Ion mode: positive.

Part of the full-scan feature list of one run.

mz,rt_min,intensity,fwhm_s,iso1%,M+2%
318.201,3.81,4.4e1,4,-,-
635.066,3.81,6.1e1,4,-,-
406.165,3.81,3.6e1,10,-,-
582.527,3.82,4.5e1,4,-,-
638.132,3.86,4.3e1,3,-,-
338.543,3.86,4.1e1,8,-,-
408.180,3.86,2.6e1,4,-,-
422.158,3.87,7.1e1,4,-,-
302.211,3.87,4.3e1,4,-,-
619.091,3.87,4.2e1,8,-,-
592.112,3.89,7.0e1,3,-,-
1694.448,3.89,6.7e1,3,-,-
566.374,3.89,5.6e1,3,-,-
263.139,3.89,2.0e1,5,-,-
618.063,3.90,5.1e1,2,-,-
328.217,3.90,2.1e1,3,-,-
562.301,3.91,1.7e1,5,-,-
463.183,3.92,8.0e1,3,-,-
524.169,3.92,1.6e1,3,-,-
209.151,3.92,5.8e1,4,-,-
614.804,3.92,3.1e1,3,-,-
1275.223,3.93,8.4e1,3,-,-
627.152,3.93,6.3e1,3,-,-
625.141,3.93,2.9e1,4,-,-
227.166,3.93,1.7e1,3,-,-
215.123,3.95,1.8e1,4,-,-
640.778,3.97,4.9e1,3,-,-
186.958,3.97,2.9e1,10,-,-
141.957,3.98,3.0e1,7,-,-
128.951,3.99,3.9e1,7,-,-
596.161,4.00,8.5e1,3,-,-
111.018,4.00,2.7e1,7,-,-
209.154,4.02,6.1e1,4,-,-
113.964,4.02,5.1e1,9,-,-
127.074,4.03,3.7e1,3,-,-
272.112,4.04,6.8e1,3,-,-
416.227,4.04,4.5e1,3,-,-
566.375,4.05,8.2e1,4,-,-
1715.424,4.05,2.5e1,4,-,-
708.054,4.05,2.1e1,8,-,-
529.119,4.06,3.8e1,4,-,-
1746.349,4.08,7.8e1,4,116,83
445.104,4.08,5.6e1,5,-,-
499.118,4.08,2.9e1,3,-,-
1185.209,4.08,4.7e1,5,-,-
565.393,4.08,3.0e1,4,-,-
1168.262,4.08,1.7e1,4,-,-
1151.282,4.09,8.4e1,5,-,-
592.107,4.09,7.0e1,4,-,-
787.223,4.09,6.9e1,3,-,-
593.119,4.09,4.4e1,2,-,-
665.072,4.11,6.2e1,9,-,-
1066.162,4.11,2.9e1,3,-,-
728.211,4.11,2.8e1,3,-,-
637.122,4.11,2.1e1,4,-,-
431.094,4.12,7.1e1,2,-,-
322.179,4.12,6.3e1,3,-,-
1067.174,4.12,3.8e1,4,-,-
481.089,4.13,3.5e1,4,-,-
128.955,4.13,2.7e1,4,-,-
141.963,4.14,2.8e1,4,-,-
619.066,4.15,8.2e1,6,-,-
620.079,4.15,2.1e1,6,-,-
604.112,4.15,1.7e1,5,-,-
592.108,4.16,7.9e1,4,-,-
584.103,4.16,2.9e1,5,-,-
1152.283,4.17,4.5e1,5,-,-
1748.362,4.17,3.5e1,4,-,-
697.173,4.17,2.9e1,4,-,-
310.036,4.17,2.8e1,4,46,-
603.107,4.18,5.4e1,11,-,-
593.115,4.18,5.1e1,3,-,-
1185.202,4.18,4.6e1,5,-,-
330.553,4.18,2.9e1,5,-,-
593.607,4.18,2.4e1,5,-,-
901.152,4.19,2.0e1,3,-,-
664.069,4.19,6.3e1,7,-,-
159.101,4.20,4.5e1,3,-,-
757.205,4.21,5.1e1,3,-,-
130.967,4.21,3.2e1,5,-,-
1212.219,4.21,2.4e1,4,-,-
612.167,4.21,1.9e1,5,-,-
1181.281,4.22,1.9e1,4,-,-
634.208,4.24,3.4e1,3,-,-
129.126,4.25,1.8e1,4,-,-
130.964,4.25,3.2e1,7,-,-
369.117,4.25,2.4e1,4,-,-
237.188,4.26,7.5e1,3,-,-
1836.386,4.29,6.2e1,4,-,-
596.393,4.29,5.8e1,3,-,-
1240.238,4.29,2.0e1,3,-,-
552.310,4.30,7.7e1,3,-,-
1213.277,4.30,3.9e1,5,-,-
1061.490,4.30,3.3e1,3,-,-
1191.340,4.30,2.1e1,3,-,-
614.135,4.30,1.8e1,5,-,-
633.123,4.30,4.6e1,4,-,-
529.045,4.31,3.2e1,4,-,-
279.167,4.32,7.0e1,3,-,-
633.112,4.32,4.1e1,5,-,-
